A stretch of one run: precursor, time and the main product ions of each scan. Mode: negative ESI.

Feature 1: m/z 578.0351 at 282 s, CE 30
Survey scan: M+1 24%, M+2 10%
         m/e     I(rel) %
    286.9661           20
    454.0253           75
    456.0208          100
    456.0424           56

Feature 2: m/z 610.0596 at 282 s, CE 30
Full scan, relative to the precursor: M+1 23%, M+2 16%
         m/e     I(rel) %
    228.9359            6
    272.9149           13
    288.9593           28
    332.9414            9
    454.0185           30
    454.0386           42
    456.0284          100
    458.0311           16
    500.0089           13
    500.0298            9
    502.0208           41
    532.0496           23
    578.0287            6

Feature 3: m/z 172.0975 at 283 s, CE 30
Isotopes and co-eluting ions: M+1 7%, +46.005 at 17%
         m/e     I(rel) %
     65.0393          100

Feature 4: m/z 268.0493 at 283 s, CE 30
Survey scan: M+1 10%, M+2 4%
         m/e     I(rel) %
     61.9875           39
     79.9549           44
     80.9685           65
    120.9993           15
    134.0722           31
    136.9886          100
    196.0303           76
    224.0302           40
    232.0315           69
    250.0349           43

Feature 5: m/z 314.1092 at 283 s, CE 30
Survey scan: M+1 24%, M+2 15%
         m/e     I(rel) %
     59.0119           70
     71.0145            9
    154.0174           53
    172.0954           14
    175.0070           14
    240.0708          100

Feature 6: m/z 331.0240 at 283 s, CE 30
         m/e     I(rel) %
     79.9572            7
    118.0505            9
    154.0175          100

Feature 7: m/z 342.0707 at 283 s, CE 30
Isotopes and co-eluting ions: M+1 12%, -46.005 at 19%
         m/e     I(rel) %
     85.0089            9
    113.0244           27
    124.0083           50
    145.0324           31
    154.0130          100
    154.0259           48
    200.0520           59
    342.0702           60

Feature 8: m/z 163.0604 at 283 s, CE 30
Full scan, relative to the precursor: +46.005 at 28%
         m/e     I(rel) %
     59.0169          100

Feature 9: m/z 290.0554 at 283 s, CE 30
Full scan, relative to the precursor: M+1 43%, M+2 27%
         m/e     I(rel) %
    175.0052          100

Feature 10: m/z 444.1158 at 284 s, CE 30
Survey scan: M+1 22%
         m/e     I(rel) %
    138.0574           21
    150.0517           15
    168.0612            8
    168.0699           47
    202.0524           71
    367.0943           17
    400.2277          100
    414.2303            6

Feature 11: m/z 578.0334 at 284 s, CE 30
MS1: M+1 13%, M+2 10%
         m/e     I(rel) %
    288.9426           16
    398.0224           19
    454.0284          100

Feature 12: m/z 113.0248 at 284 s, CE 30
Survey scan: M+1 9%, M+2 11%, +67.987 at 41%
         m/e     I(rel) %
     68.9968          100

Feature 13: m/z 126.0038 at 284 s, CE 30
         m/e     I(rel) %
     41.9995           12
     81.9520          100
     81.9611           67

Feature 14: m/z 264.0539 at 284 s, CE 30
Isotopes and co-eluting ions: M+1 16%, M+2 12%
         m/e     I(rel) %
     58.9953          100
    138.0542           22
    138.0661           66
    150.0601           46

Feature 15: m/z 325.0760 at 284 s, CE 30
         m/e     I(rel) %
    126.0220           51
    145.0294          100

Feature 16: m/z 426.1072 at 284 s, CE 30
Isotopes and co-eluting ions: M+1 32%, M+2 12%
         m/e     I(rel) %
    120.0456           21
    138.0608           45
    168.0662          100
    202.0554           41

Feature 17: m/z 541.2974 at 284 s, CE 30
         m/e     I(rel) %
    541.3141          100
    541.3794           60

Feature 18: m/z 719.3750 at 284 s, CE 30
         m/e     I(rel) %
    124.0074          100

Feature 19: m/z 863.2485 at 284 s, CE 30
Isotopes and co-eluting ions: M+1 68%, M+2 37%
         m/e     I(rel) %
    787.2419            3
    845.2336            3
    863.2560          100

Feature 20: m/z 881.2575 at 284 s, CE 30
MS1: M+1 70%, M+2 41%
         m/e     I(rel) %
    609.1481           31
    610.1764          100
    610.1979           77
    863.2360           18
    863.2628           37
    864.2452           82
    881.2469           55

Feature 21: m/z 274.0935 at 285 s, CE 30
         m/e     I(rel) %
     98.0245          100
    130.0906           51
    165.0320           14
    165.0437           29
    180.0638           68
    183.0586           76

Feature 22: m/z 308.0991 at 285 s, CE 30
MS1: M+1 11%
         m/e     I(rel) %
    128.0354          100

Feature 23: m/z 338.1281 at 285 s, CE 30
         m/e     I(rel) %
     58.9976           16
    128.0322            5
    128.0441            9
    146.0475           10
    158.0474          100
    248.9629           13
    248.9699           26
    248.9847           96
    249.0049           13

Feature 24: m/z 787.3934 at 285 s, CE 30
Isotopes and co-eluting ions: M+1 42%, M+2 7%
         m/e     I(rel) %
    367.1113           63
    559.1619           19
    559.1868           26
    559.1992           78
    787.3936          100

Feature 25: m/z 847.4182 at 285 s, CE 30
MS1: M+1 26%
         m/e     I(rel) %
    148.9516            7
    149.1620            5
    150.9811            6
    559.1964           21
    787.4038          100

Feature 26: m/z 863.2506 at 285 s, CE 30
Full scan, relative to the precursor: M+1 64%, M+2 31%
         m/e     I(rel) %
    769.2004            3
    787.2332            5
    845.2420            7
    863.2588          100

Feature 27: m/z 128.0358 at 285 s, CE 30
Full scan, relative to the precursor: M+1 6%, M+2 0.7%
         m/e     I(rel) %
     82.0340           32
    128.0379          100

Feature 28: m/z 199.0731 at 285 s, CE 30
         m/e     I(rel) %
     59.0136           28
     66.0034           15
    116.9535          100

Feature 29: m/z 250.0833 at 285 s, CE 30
         m/e     I(rel) %
     79.9565          100
     94.0282           58
    121.0066           16

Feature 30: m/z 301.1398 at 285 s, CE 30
         m/e     I(rel) %
     41.9986            9
     59.0149           31
    128.0334          100
    157.0330            9
    159.0082           11
    159.0202           11
    197.0560            6
    201.0274           19

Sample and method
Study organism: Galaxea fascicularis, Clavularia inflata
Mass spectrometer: ABI Sciex 6600 TripleTOF
Sample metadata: treatment: heat stress (33 °C); method: HILIC, negative mode; material: whole coral holobiont; time: 72 h; chromatography: HILIC; ACQUITY UPLC BEH Amide (100 x 2.1mm,1.7um)
Project: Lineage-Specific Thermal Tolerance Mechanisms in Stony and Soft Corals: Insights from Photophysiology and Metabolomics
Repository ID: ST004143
